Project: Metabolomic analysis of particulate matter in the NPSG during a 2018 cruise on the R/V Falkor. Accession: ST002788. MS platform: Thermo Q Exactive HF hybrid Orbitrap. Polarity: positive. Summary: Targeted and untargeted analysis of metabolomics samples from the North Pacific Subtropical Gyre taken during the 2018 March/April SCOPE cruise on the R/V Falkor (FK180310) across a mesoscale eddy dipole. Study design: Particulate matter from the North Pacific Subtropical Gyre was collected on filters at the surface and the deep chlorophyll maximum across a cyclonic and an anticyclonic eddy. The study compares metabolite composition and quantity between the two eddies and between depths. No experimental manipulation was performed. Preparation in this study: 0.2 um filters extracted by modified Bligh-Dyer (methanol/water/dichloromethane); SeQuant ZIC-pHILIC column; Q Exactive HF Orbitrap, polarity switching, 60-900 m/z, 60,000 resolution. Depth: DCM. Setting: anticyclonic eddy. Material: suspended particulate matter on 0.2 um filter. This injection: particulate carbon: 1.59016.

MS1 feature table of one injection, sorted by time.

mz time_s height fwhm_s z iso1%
158.118 111 1.3e5 32 - -
154.123 112 9.8e4 463 - -
185.154 112 6.5e4 28 - -
357.191 112 6.0e4 24 - -
140.082 114 6.7e4 226 - -
191.107 114 6.5e4 59 - -
174.149 115 7.2e4 5 - -
230.175 116 2.4e5 7 - -
184.170 116 1.9e5 399 - -
275.233 116 1.3e5 6 - -
385.111 116 1.2e5 6 - -
453.344 116 1.1e5 9 - -
358.260 116 1.0e5 35 - -
167.143 116 6.3e4 63 - -
149.133 116 6.2e4 42 - -
124.112 116 5.7e4 7 - -
263.169 116 5.7e4 7 - -
222.149 116 5.6e4 7 - -
188.958 117 2.2e5 7 - -
397.912 117 1.8e5 5 - -
399.912 117 1.7e5 6 - -
284.207 117 1.1e5 7 - -
134.064 117 1.1e5 9 - -
165.128 117 9.1e4 275 - -
259.118 117 7.2e4 30 - -
338.181 117 6.0e4 6 - -
299.186 117 5.2e4 8 - -
190.957 118 1.8e5 7 - -
228.160 118 1.3e5 18 - -
147.117 118 8.8e4 77 - -
147.931 118 7.5e4 4 - -
151.148 118 6.2e4 26 - -
159.117 118 6.1e4 27 - -
221.117 118 5.8e4 28 - -
273.170 118 5.5e4 7 - -
112.084 119 6.9e4 62 - -
182.154 119 6.5e4 6 - -
354.099 119 5.7e4 10 - -
248.186 120 9.1e4 148 - -
127.112 120 7.0e4 7 - -
173.117 120 6.1e4 24 - -
160.133 121 2.1e5 5 - -
218.139 121 1.7e5 43 - -
152.128 121 1.6e5 291 - -
117.103 121 1.2e5 7 - -
339.244 121 6.3e4 4 - -
253.180 121 6.0e4 7 - -
212.149 122 2.1e5 5 - -
225.112 122 1.8e5 440 - -
185.117 122 1.6e5 292 - -
226.144 122 1.6e5 19 - -
214.144 122 8.9e4 361 - -
192.102 122 8.3e4 311 - -
143.070 122 6.7e4 12 - -
347.227 122 6.3e4 59 - -
460.290 122 5.2e4 8 - -
216.160 123 2.6e5 5 - -
119.086 123 1.9e5 279 - -
210.160 123 1.9e5 5 - -
151.075 123 1.2e5 422 - -
135.117 123 1.1e5 261 - -
211.097 123 1.1e5 72 - -
225.123 123 1.0e5 12 - -
261.134 123 9.9e4 39 - -
224.128 123 8.5e4 404 - -
137.060 123 7.0e4 54 - -
240.123 123 6.8e4 30 - -
207.102 123 6.8e4 36 - -
207.138 123 6.7e4 77 - -
275.149 123 6.4e4 25 - -
305.179 123 6.3e4 7 - -
383.247 123 5.5e4 5 - -
286.201 123 4.8e4 6 - -
165.091 124 2.5e5 440 - -
308.171 124 2.3e5 467 - -
199.097 124 2.1e5 62 - -
201.112 124 2.0e5 26 - -
181.086 124 1.7e5 408 - -
264.144 124 1.6e5 13 - -
286.128 124 1.6e5 5 - -
187.144 124 1.4e5 7 - -
187.097 124 1.3e5 55 - -
226.108 124 1.3e5 20 - -
210.113 124 1.1e5 65 - -
152.107 124 1.1e5 481 - -
258.134 124 1.1e5 441 - -
245.139 124 1.1e5 31 - -
246.134 124 9.3e4 442 - -
227.092 124 9.3e4 4 - -
196.097 124 8.9e4 289 - -
294.155 124 7.9e4 200 - -
360.274 124 6.7e4 4 - -
318.155 124 6.7e4 26 - -
140.107 124 5.2e4 18 - -
178.086 125 1.2e5 8 - -
232.118 125 6.9e4 11 - -
198.113 125 5.7e4 23 - -
185.081 126 1.9e5 16 - -
247.167 126 1.1e5 8 - -
106.066 126 7.5e4 46 - -
